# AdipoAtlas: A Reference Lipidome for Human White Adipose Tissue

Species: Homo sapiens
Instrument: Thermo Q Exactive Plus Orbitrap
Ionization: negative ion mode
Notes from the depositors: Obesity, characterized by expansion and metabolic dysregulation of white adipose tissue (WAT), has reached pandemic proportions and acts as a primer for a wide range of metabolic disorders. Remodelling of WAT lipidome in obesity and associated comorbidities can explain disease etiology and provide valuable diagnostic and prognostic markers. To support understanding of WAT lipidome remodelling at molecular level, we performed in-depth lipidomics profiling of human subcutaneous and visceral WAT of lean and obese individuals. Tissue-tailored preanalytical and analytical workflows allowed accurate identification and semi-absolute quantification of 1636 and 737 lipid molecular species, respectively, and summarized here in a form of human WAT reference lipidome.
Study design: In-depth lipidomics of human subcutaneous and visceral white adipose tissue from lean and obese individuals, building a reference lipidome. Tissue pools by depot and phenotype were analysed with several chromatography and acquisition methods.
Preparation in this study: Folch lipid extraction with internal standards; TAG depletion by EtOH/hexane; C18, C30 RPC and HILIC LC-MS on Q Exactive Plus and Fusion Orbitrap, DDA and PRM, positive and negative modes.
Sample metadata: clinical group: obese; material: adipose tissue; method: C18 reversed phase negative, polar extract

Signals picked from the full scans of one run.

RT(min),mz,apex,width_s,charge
15.42,112.985,3.3e6,4,-
15.50,112.985,3.3e6,3,-
15.53,132.868,2.1e6,3,-
15.56,212.075,1.7e6,6,-
15.58,112.985,3.2e6,4,-
15.62,112.985,3.2e6,7,-
15.68,112.985,3.4e6,5,-
15.68,248.960,1.4e6,10,-
15.72,132.868,2.0e6,6,-
15.72,212.075,1.7e6,3,-
15.80,212.075,1.7e6,5,-
15.83,112.985,3.9e6,9,-
15.84,248.960,1.7e6,7,-
15.85,132.868,2.8e6,10,-
15.86,212.075,1.7e6,6,-
15.89,112.985,4.0e6,5,-
15.89,132.868,2.5e6,4,-
15.89,248.960,1.6e6,16,-
15.91,112.986,3.7e6,4,-
15.93,212.075,1.7e6,4,-
15.98,112.985,3.1e6,3,-
15.98,132.868,2.4e6,3,-
16.04,132.868,2.3e6,3,-
16.08,112.985,5.5e6,9,-
16.09,554.479,2.2e6,11,1
16.09,242.943,1.4e6,35,-
16.10,740.546,3.8e6,12,1
16.10,174.956,3.8e6,69,1
16.10,158.978,1.6e6,10,1
16.14,212.075,1.8e6,10,-
16.17,580.494,1.2e7,10,1
16.17,773.533,2.4e6,9,1
16.18,212.075,1.8e6,4,-
16.20,747.566,9.8e6,18,-
16.22,132.868,1.5e6,3,-
16.23,748.569,4.3e6,17,-
16.26,112.985,2.6e6,7,-
16.29,764.523,1.4e6,7,1
16.30,132.868,1.8e6,4,-
16.33,132.868,1.6e6,2,-
16.35,132.868,1.6e6,2,-
16.38,112.985,1.9e6,6,-
16.38,132.868,1.6e6,6,-
16.38,782.637,1.4e6,13,-
16.45,112.985,1.7e6,4,-
16.48,212.075,1.8e6,5,-
16.50,776.544,3.1e6,15,1
16.57,826.560,5.6e6,11,1
16.57,885.549,1.3e6,10,1
16.61,112.985,1.5e6,11,-
16.63,212.075,1.8e6,6,-
16.74,600.521,1.0e7,10,1
16.76,212.075,1.8e6,3,-
16.79,802.560,1.1e7,13,1
16.81,828.576,1.8e6,14,1
16.82,212.075,1.9e6,3,-
16.84,112.985,1.3e6,6,-
16.88,112.985,1.5e6,2,-
16.92,212.075,1.7e6,5,-
16.95,212.075,1.8e6,3,-
16.97,112.985,1.8e6,6,-
16.97,132.868,1.3e6,3,-
16.98,174.956,1.7e6,16,-
17.01,112.985,1.9e6,7,-
17.06,212.075,1.8e6,7,-
17.14,797.604,5.5e6,14,1
17.19,212.075,1.8e6,4,-
17.21,174.956,1.4e6,7,-
17.23,810.565,3.8e6,13,1
17.28,112.985,1.6e6,4,-
17.33,212.075,1.7e6,7,-
17.38,132.868,1.4e6,11,-
17.39,212.075,1.8e6,6,-
17.40,722.513,5.9e6,10,1
17.40,748.528,2.1e6,11,1
17.45,786.565,2.6e6,15,1
17.46,212.075,1.7e6,10,-
17.47,112.985,1.6e6,2,-
17.51,174.956,1.6e6,18,-
17.52,582.510,6.2e6,11,1
17.59,132.868,1.4e6,7,-
17.62,212.075,1.8e6,3,-
17.65,174.956,1.8e6,42,-
17.65,112.985,2.1e6,19,-
17.65,132.868,1.4e6,6,-
17.67,612.521,9.6e6,11,1
17.78,212.075,1.9e6,10,-
17.78,775.597,1.7e6,13,1
17.86,778.560,3.1e6,15,1
17.87,804.576,1.3e7,14,1
17.90,212.075,1.9e6,6,-
17.96,212.075,1.9e6,5,-
17.97,854.591,2.2e6,15,1
17.99,112.985,1.4e6,5,-
18.07,112.985,1.6e6,5,-
18.11,112.985,1.8e6,4,-
18.15,212.075,1.7e6,3,-
18.16,766.539,1.3e6,10,-
18.17,112.985,1.8e6,5,-
18.22,212.075,1.8e6,5,-
18.22,112.985,1.9e6,5,-
18.26,830.592,4.4e6,17,1
18.30,112.985,2.2e6,2,-
18.36,212.075,1.7e6,8,-
18.38,132.868,2.0e6,4,-
18.40,112.985,2.9e6,4,-
18.41,132.868,2.1e6,5,-
18.41,134.865,1.7e6,7,-
18.44,212.075,1.7e6,5,-
18.45,112.985,3.0e6,4,-
18.48,112.985,3.0e6,3,-
18.51,112.985,2.7e6,2,-
18.54,212.075,1.9e6,5,-
18.56,212.075,1.7e6,3,-
18.61,132.868,1.9e6,4,-
18.61,112.985,2.6e6,6,-
18.67,132.868,2.1e6,7,-
18.67,212.075,1.8e6,6,-
18.68,700.528,1.3e6,11,1
18.73,750.544,3.2e6,11,1
18.73,132.868,1.9e6,8,-
18.78,212.075,1.6e6,4,-
18.81,134.865,1.3e6,20,-
18.83,132.868,1.9e6,8,-
18.86,112.985,3.0e6,6,-
18.90,212.075,1.7e6,7,-
18.91,112.985,3.2e6,6,-
18.93,212.075,1.8e6,2,-
18.97,174.956,2.6e6,54,-
18.99,112.986,3.1e6,3,-
19.01,112.985,3.1e6,6,-
19.02,212.075,1.7e6,6,-
19.04,132.868,1.8e6,3,-
19.08,855.659,1.3e6,13,1
19.11,112.985,2.9e6,8,-
19.20,803.628,1.4e6,14,1
19.21,112.985,2.4e6,4,-
19.21,832.607,2.4e6,19,1
19.21,212.075,1.6e6,5,-
19.30,212.075,1.8e6,8,-
19.40,212.075,1.6e6,4,-
19.42,112.985,3.4e6,3,-
19.47,112.985,3.8e6,6,-
19.52,132.868,2.2e6,4,-
19.54,212.075,1.7e6,4,-
19.55,248.960,1.5e6,13,-
19.56,132.868,2.2e6,8,-
19.66,112.985,4.6e6,11,-
19.69,212.075,1.8e6,6,-
19.71,112.985,4.5e6,22,-
19.71,132.868,2.3e6,7,-
19.71,622.578,1.5e6,10,1
19.72,248.960,1.6e6,12,-
19.76,212.075,1.8e6,6,-
19.78,134.865,1.3e6,11,-
19.82,132.868,2.3e6,5,-
19.91,132.868,2.3e6,6,-
19.91,212.075,1.9e6,6,-
19.96,132.868,2.2e6,7,-
19.97,690.604,3.5e6,10,1
20.04,112.986,3.8e6,2,-
20.06,132.868,1.8e6,5,-
20.08,212.075,1.8e6,8,-
20.14,857.675,2.9e6,16,1
20.14,664.588,1.9e6,11,1
20.16,212.075,1.8e6,3,-
20.21,132.868,1.8e6,5,-
20.23,212.075,1.9e6,5,-
20.26,112.985,3.8e6,7,-
20.27,132.868,1.7e6,2,-
20.35,831.660,2.8e6,17,1
20.35,132.868,1.7e6,5,-
20.37,212.075,1.9e6,7,-
20.44,112.985,3.8e6,7,-
20.44,212.075,1.9e6,5,-
20.45,132.868,1.7e6,3,-
20.51,132.868,1.9e6,6,-
20.57,212.075,1.9e6,6,-
20.59,112.986,4.2e6,2,-
20.59,132.868,1.9e6,4,-
20.60,248.960,1.5e6,6,-
20.67,112.985,4.7e6,6,-
20.70,112.986,4.8e6,4,-
20.70,132.868,2.5e6,8,-
20.72,174.956,3.7e6,99,-
20.76,112.986,5.0e6,8,-
20.76,248.960,1.8e6,14,-
20.80,650.609,1.4e6,11,1
20.83,132.868,2.4e6,11,-
20.83,212.075,1.9e6,5,-
20.94,692.620,2.2e6,9,-
20.95,112.985,4.8e6,8,-
21.02,212.075,1.8e6,6,-
21.03,132.868,2.1e6,3,-
21.03,248.960,1.9e6,12,-
21.05,212.075,1.8e6,7,-
21.08,132.868,2.4e6,9,-
21.10,112.986,4.9e6,4,-
21.15,112.985,5.2e6,4,-
21.15,666.604,1.5e6,11,1
21.17,132.868,2.3e6,3,-
21.18,692.620,2.6e6,10,1
21.26,248.960,2.1e6,18,-
21.27,132.868,2.5e6,3,-
21.27,212.075,1.8e6,11,-
21.29,132.868,2.3e6,2,-
21.34,132.868,2.4e6,6,-
21.35,212.075,1.9e6,4,-
21.42,212.075,1.8e6,3,-
21.48,112.986,4.9e6,3,-
21.49,132.868,2.2e6,10,-
21.51,859.691,1.4e6,17,1
21.54,248.960,2.0e6,13,-
21.63,248.960,2.0e6,6,-
21.66,112.985,5.4e6,2,-
21.66,132.868,2.4e6,8,-
21.70,212.075,1.7e6,5,-
21.74,132.868,2.3e6,6,-
21.74,248.960,2.3e6,5,-
21.77,112.986,5.5e6,4,-
21.77,212.075,1.7e6,4,-
21.79,248.960,2.4e6,3,-
21.86,212.075,1.7e6,8,-
21.87,132.868,2.3e6,2,-
21.90,112.985,5.9e6,13,-
21.93,112.986,5.6e6,2,-
21.96,132.868,2.4e6,15,-
21.97,212.075,1.7e6,8,-
21.99,316.948,2.2e6,86,-
22.18,132.868,2.2e6,7,-
22.18,212.075,1.8e6,3,-
22.22,112.985,6.0e6,3,-
22.24,112.985,6.3e6,3,-
22.27,112.986,6.2e6,3,-
22.29,132.868,2.3e6,11,-
22.31,112.986,5.8e6,2,-
22.40,708.651,2.9e6,8,1
22.40,248.960,2.7e6,32,-
22.41,112.985,6.4e6,9,-
22.42,132.868,2.1e6,5,-
22.56,132.868,2.2e6,9,-
22.57,112.986,6.6e6,7,-
22.57,248.960,2.9e6,11,-
22.59,212.075,1.8e6,9,-
22.61,132.868,2.0e6,3,-
22.68,132.868,2.1e6,6,-
22.68,212.075,1.8e6,4,-
22.71,248.960,2.9e6,5,-
22.72,112.986,6.6e6,3,-
22.75,132.868,2.0e6,4,-
22.81,212.075,1.9e6,17,-
22.89,132.868,2.0e6,17,-
22.92,112.986,6.9e6,3,-
22.97,112.986,6.9e6,4,-
22.98,248.960,3.0e6,16,-
23.05,112.986,6.7e6,3,-
23.08,212.075,1.8e6,6,-
23.12,112.986,6.9e6,5,-
23.15,212.075,1.8e6,7,-
23.21,112.986,6.9e6,6,-
23.21,132.868,1.7e6,8,-
23.26,212.075,1.9e6,13,-
23.31,112.986,6.6e6,2,-
23.40,248.960,3.0e6,60,-
23.40,132.868,1.4e6,6,-
23.47,212.075,1.8e6,5,-
23.49,112.985,7.1e6,12,-
23.50,132.868,1.4e6,22,-
23.63,212.075,1.9e6,10,-
23.67,112.985,7.2e6,2,-
23.70,112.985,7.1e6,2,-
23.71,112.986,7.3e6,2,-
23.75,112.985,7.1e6,3,-
23.77,112.986,6.8e6,2,-
23.78,212.075,1.9e6,7,-
23.84,212.075,1.8e6,8,-
23.91,112.985,7.0e6,2,1
23.95,132.868,1.3e6,7,-
23.97,132.868,1.3e6,11,-
24.09,112.985,7.3e6,10,-
24.12,112.985,7.5e6,6,-
24.13,212.075,2.0e6,19,-
24.19,112.985,7.9e6,3,-
24.22,112.985,7.6e6,4,-
24.27,112.986,7.2e6,2,-
24.27,212.075,1.9e6,11,-
24.42,132.868,1.4e6,3,-
24.54,212.075,1.8e6,5,-
24.59,212.075,1.7e6,4,-
24.65,112.985,7.4e6,3,-
24.67,212.075,1.9e6,22,-
24.74,112.985,7.7e6,7,-
24.75,158.978,1.4e6,41,-
24.80,112.985,7.6e6,5,-
24.85,158.978,1.4e6,23,-
24.87,112.985,7.4e6,10,-
24.97,132.868,1.4e6,3,-
24.99,212.075,1.8e6,5,-
25.01,112.985,7.3e6,4,-
25.03,132.868,1.5e6,5,-
25.09,112.985,7.0e6,2,-
25.11,112.985,7.2e6,5,-
25.18,112.986,7.1e6,2,-
25.18,212.075,1.8e6,9,-
25.18,132.868,1.7e6,4,-
25.22,212.075,1.8e6,14,-
25.26,112.985,7.4e6,8,-
25.26,158.978,1.3e6,5,-
25.31,158.978,1.4e6,9,-
25.48,212.075,1.9e6,8,-
25.50,112.985,7.3e6,4,-
25.59,112.985,7.1e6,4,-
25.62,132.868,1.6e6,4,-
25.63,212.075,1.7e6,6,-
25.70,132.868,1.5e6,5,-
25.72,112.985,7.3e6,11,-
25.72,248.960,3.2e6,106,-
25.72,132.868,1.6e6,2,-
25.78,132.868,1.7e6,8,-
25.81,112.986,7.4e6,2,-
25.83,212.075,1.8e6,8,-
25.86,132.868,1.7e6,6,-
25.95,132.868,1.7e6,4,-
26.00,212.075,1.9e6,4,-
26.02,112.985,7.3e6,11,-
26.05,212.075,1.8e6,9,-
26.07,132.868,1.7e6,7,-
26.08,112.985,7.5e6,5,-
26.12,132.868,1.8e6,7,-
26.17,212.075,1.8e6,3,-
26.19,112.986,7.1e6,2,-
26.21,112.985,7.4e6,4,-
26.24,212.075,1.8e6,5,-
26.27,132.868,1.8e6,3,-
26.40,212.075,1.9e6,18,-
26.41,132.868,1.8e6,2,-
26.43,112.985,7.5e6,17,-
26.43,132.868,1.8e6,8,-
26.62,112.986,7.0e6,2,-
26.62,132.868,1.8e6,3,-
26.64,112.985,7.3e6,4,-
26.64,132.868,1.9e6,4,-
26.65,212.075,1.6e6,5,-
26.72,112.985,7.3e6,4,-
26.74,112.985,6.9e6,3,-
26.76,132.868,1.9e6,3,-
26.76,212.075,1.8e6,6,-
26.84,212.075,1.7e6,5,-
26.85,132.868,2.1e6,8,-
26.91,132.868,1.8e6,2,-
26.94,212.075,1.7e6,4,-
26.95,112.986,6.9e6,3,-
26.99,132.868,2.0e6,7,-
27.02,112.986,6.8e6,3,-
27.04,212.075,1.8e6,7,-
27.04,112.985,7.2e6,3,-
27.10,112.986,7.1e6,2,-
27.12,212.075,1.8e6,4,-
27.13,112.985,7.3e6,5,-
27.16,112.985,7.0e6,4,-
27.16,132.868,2.0e6,3,-
27.19,212.075,1.7e6,5,-
27.22,112.985,7.0e6,2,-
27.23,112.985,7.2e6,9,-
27.24,212.075,1.8e6,5,-
27.41,132.868,2.2e6,11,-
27.43,248.960,3.5e6,103,1
27.44,112.985,8.3e6,10,-
27.44,520.910,1.5e6,160,1
27.46,316.948,3.2e6,330,1
27.46,384.935,2.0e6,199,1
27.46,452.923,1.9e6,165,-
27.48,174.956,6.9e6,61,-
27.48,132.868,3.5e6,4,-
27.49,362.941,1.3e6,8,1
27.50,158.978,3.6e6,6,1
27.50,226.966,1.7e6,6,1
27.51,134.865,6.0e6,3,-
27.51,132.868,6.0e6,3,-
27.51,378.918,1.7e6,10,1
27.51,136.863,1.5e6,7,-
27.52,310.931,1.4e6,4,1
27.53,242.943,2.9e6,7,1
27.54,232.764,4.7e6,4,-
27.54,234.761,2.7e6,4,-
27.54,230.766,2.6e6,5,-
27.54,440.889,1.8e6,5,1
27.55,134.865,2.2e6,3,-
27.55,288.936,2.0e6,6,1
27.56,372.901,1.8e6,9,-
27.56,134.865,1.6e6,7,-
27.58,198.803,2.7e6,13,-
27.58,502.859,1.7e6,8,1
27.59,304.914,7.3e6,6,1
27.59,196.805,2.2e6,7,-
27.59,434.872,2.2e6,8,1
27.61,174.956,2.4e7,6,1
27.61,162.844,1.9e6,4,-
27.63,174.956,2.4e7,7,1
27.63,304.914,6.6e6,5,-
